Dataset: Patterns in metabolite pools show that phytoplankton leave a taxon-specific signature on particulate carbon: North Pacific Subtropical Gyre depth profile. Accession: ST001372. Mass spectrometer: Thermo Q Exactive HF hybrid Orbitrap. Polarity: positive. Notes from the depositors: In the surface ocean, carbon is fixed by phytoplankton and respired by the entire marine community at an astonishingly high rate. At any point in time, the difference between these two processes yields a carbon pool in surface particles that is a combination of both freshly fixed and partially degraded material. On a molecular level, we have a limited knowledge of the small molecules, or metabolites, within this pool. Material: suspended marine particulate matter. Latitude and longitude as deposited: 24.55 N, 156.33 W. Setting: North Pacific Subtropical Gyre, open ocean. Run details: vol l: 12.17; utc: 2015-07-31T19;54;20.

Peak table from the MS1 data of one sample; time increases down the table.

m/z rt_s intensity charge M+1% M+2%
286.202 333 3.2e4 - - -
540.302 333 1.4e5 1 25 -
477.234 333 9.2e4 1 27 -
195.123 334 6.1e4 - - -
517.227 334 4.3e4 1 30 -
199.170 334 1.3e5 1 12 -
472.770 335 3.0e5 2 45 -
111.021 335 2.0e5 - - -
521.807 335 1.1e5 2 54 -
339.158 335 5.5e4 1 33 -
590.815 336 3.7e4 2 72 -
296.141 336 7.6e4 1 17 -
538.287 336 5.8e4 1 30 -
475.218 336 3.8e4 - - -
530.604 336 3.8e4 3 63 -
415.158 336 1.3e5 1 19 -
410.202 336 9.6e4 1 18 -
656.350 337 1.8e5 2 64 -
438.234 337 3.1e4 - - -
251.128 337 3.0e4 - - -
342.191 337 7.9e4 1 21 -
404.228 338 3.2e4 - - -
143.040 338 1.4e5 - - -
549.255 338 5.1e4 1 28 -
612.324 338 4.1e4 - - -
619.261 338 3.9e4 1 42 -
249.095 338 7.3e4 - - -
243.088 339 1.2e5 1 14 -
227.176 340 1.0e5 2 24 -
277.144 340 2.9e4 - - -
453.344 340 4.4e5 1 23 4
231.171 340 2.3e5 1 11 -
475.326 340 1.4e5 1 25 -
498.402 340 1.0e5 1 28 -
459.352 340 6.3e4 1 27 -
479.778 340 4.4e4 2 42 -
484.799 340 3.9e4 2 42 -
556.277 341 3.7e4 1 33 -
415.158 342 1.8e5 1 17 -
410.203 342 1.5e5 1 18 -
393.176 342 4.0e4 - - -
438.234 342 3.9e4 - - -
346.187 342 3.5e4 - - -
463.586 343 1.0e5 3 59 -
141.047 343 9.2e4 - - -
636.324 343 3.0e4 - - -
195.123 343 1.0e5 - - -
156.991 343 9.9e4 - - -
127.050 343 6.2e4 - - -
352.197 344 7.6e4 - - -
357.152 344 4.5e4 - - -
741.363 345 1.1e5 2 86 -
286.202 345 6.1e4 1 20 -
424.215 345 2.1e5 2 49 -
521.307 345 5.6e4 2 56 -
683.806 346 2.9e5 2 68 -
444.567 346 1.0e5 3 86 -
844.419 346 5.8e4 2 79 -
561.291 346 3.4e4 2 58 -
433.208 346 3.1e4 - - -
473.200 346 3.1e4 - - -
442.546 346 6.4e4 3 68 -
591.266 346 5.9e4 - - -
216.096 346 5.8e4 - - -
478.571 346 3.2e4 3 95 -
111.021 347 2.1e5 - - -
485.202 347 3.6e4 - - -
358.270 347 3.3e4 - - -
415.197 348 5.3e4 1 23 -
299.110 348 3.0e4 - - -
478.265 349 6.4e4 1 27 -
479.179 349 2.3e5 1 23 -
494.297 349 7.6e4 1 30 -
352.166 349 3.7e4 - - -
220.133 349 3.7e4 - - -
183.989 349 3.4e4 - - -
722.863 349 3.1e4 2 82 -
189.055 349 8.8e4 1 23 -
417.740 350 4.3e4 2 46 -
431.228 350 4.1e4 - - -
566.318 350 3.9e4 - - -
492.281 351 5.3e4 1 26 -
494.282 351 6.9e4 2 52 -
353.160 351 6.2e4 1 23 -
199.133 351 5.4e4 - - -
181.122 351 5.3e4 - - -
221.115 351 3.5e4 - - -
207.143 352 3.6e4 - - -
278.212 352 6.7e4 1 22 -
416.228 352 5.8e4 1 20 -
470.298 353 5.9e4 2 50 -
573.255 353 5.7e4 1 32 -
608.292 353 3.1e4 1 39 -
499.216 353 2.9e4 - - -
665.303 353 3.7e4 - - -
396.166 353 5.5e4 1 20 -
522.292 354 5.0e4 1 27 -
554.318 354 3.9e4 1 27 -
440.192 355 6.7e4 1 23 -
590.661 355 3.7e4 3 88 -
429.213 355 3.4e4 - - -
494.260 355 3.3e4 1 31 -
714.347 356 1.7e5 1 39 -
197.154 356 5.7e4 - - -
209.081 357 1.4e5 1 12 -
232.097 357 6.2e4 - - -
185.558 357 3.1e4 - - -
453.344 357 2.9e4 - - -
350.197 358 9.0e4 1 23 -
322.165 358 4.5e4 - - -
305.139 358 4.3e4 - - -
552.302 358 1.1e5 1 32 -
489.234 359 5.9e4 1 26 -
295.154 359 4.0e4 - - -
358.223 359 3.2e4 - - -
514.287 359 4.0e5 1 25 4
519.242 359 2.1e5 1 27 -
111.021 359 2.1e5 - - -
497.260 359 1.3e5 1 23 -
371.134 359 5.8e4 2 33 -
529.227 359 3.8e4 - - -
542.318 359 6.3e4 1 29 -
195.123 359 5.7e4 - - -
483.756 359 3.7e4 - - -
538.287 360 5.4e4 1 28 -
475.218 361 4.6e4 - - -
220.133 361 4.5e4 - - -
790.385 361 4.1e4 2 61 -
471.568 361 3.6e4 3 95 -
610.345 362 7.0e4 1 30 -
195.123 362 5.8e4 - - -
156.991 363 9.6e4 - - -
547.276 363 4.7e4 1 28 -
594.313 364 6.8e4 1 34 -
566.281 364 4.5e4 1 35 -
631.258 364 4.0e4 1 35 -
571.237 364 3.9e4 1 32 -
111.021 365 1.8e5 - - -
682.366 365 4.9e4 1 37 -
619.297 365 6.2e4 - - -
545.260 365 4.4e4 - - -
626.302 365 2.9e4 - - -
320.171 366 4.7e4 - - -
325.126 366 3.5e4 - - -
654.334 366 5.2e4 - - -
608.329 366 5.2e4 - - -
670.366 367 1.2e5 1 36 11
156.991 367 9.2e4 - - -
531.244 367 8.4e4 1 28 -
549.255 367 4.3e4 1 33 -
637.308 367 3.4e4 - - -
646.349 368 9.1e4 2 65 -
332.131 368 3.1e4 - - -
127.039 369 1.3e5 - - -
195.123 369 8.8e4 - - -
668.350 369 4.1e4 1 40 -
183.989 369 3.1e4 - - -
607.297 369 8.9e4 1 25 -
647.290 369 5.7e4 1 29 -
605.281 369 4.3e4 - - -
642.334 369 4.1e4 - - -
356.213 369 3.1e4 - - -
477.306 369 2.6e5 2 51 -
153.993 370 4.5e5 - - -
144.982 370 1.9e5 - - -
182.033 370 1.8e5 - - -
215.983 370 1.6e5 - - -
217.105 370 1.1e5 - - -
288.217 370 9.0e4 1 20 -
183.010 370 7.4e4 - - -
212.986 370 5.2e4 - - -
195.020 370 4.5e4 - - -
189.959 370 4.2e4 - - -
167.982 370 3.8e4 - - -
349.265 370 3.3e4 - - -
303.884 370 4.4e5 - - -
158.986 370 3.9e5 - - -
131.534 370 3.7e5 - - -
141.051 370 3.3e5 1 11 -
141.984 370 3.1e5 - - -
184.986 370 2.5e5 - - -
180.073 370 2.5e5 - - -
124.041 370 2.5e5 - - -
137.988 370 2.3e5 - - -
115.964 370 2.3e5 - - -
111.522 370 2.2e5 - - -
181.015 370 1.9e5 - - -
192.062 370 1.7e5 - - -
112.967 370 1.7e5 - - -
99.513 370 1.6e5 - - -
132.531 370 1.5e5 - - -
174.957 370 1.4e5 - - -
113.017 370 1.4e5 - - -
181.988 370 1.2e5 - - -
98.014 370 1.2e5 - - -
90.507 370 1.2e5 - - -
118.087 370 9.9e4 - - -
262.050 370 8.5e4 - - -
186.956 370 8.3e4 - - -
130.967 370 8.3e4 - - -
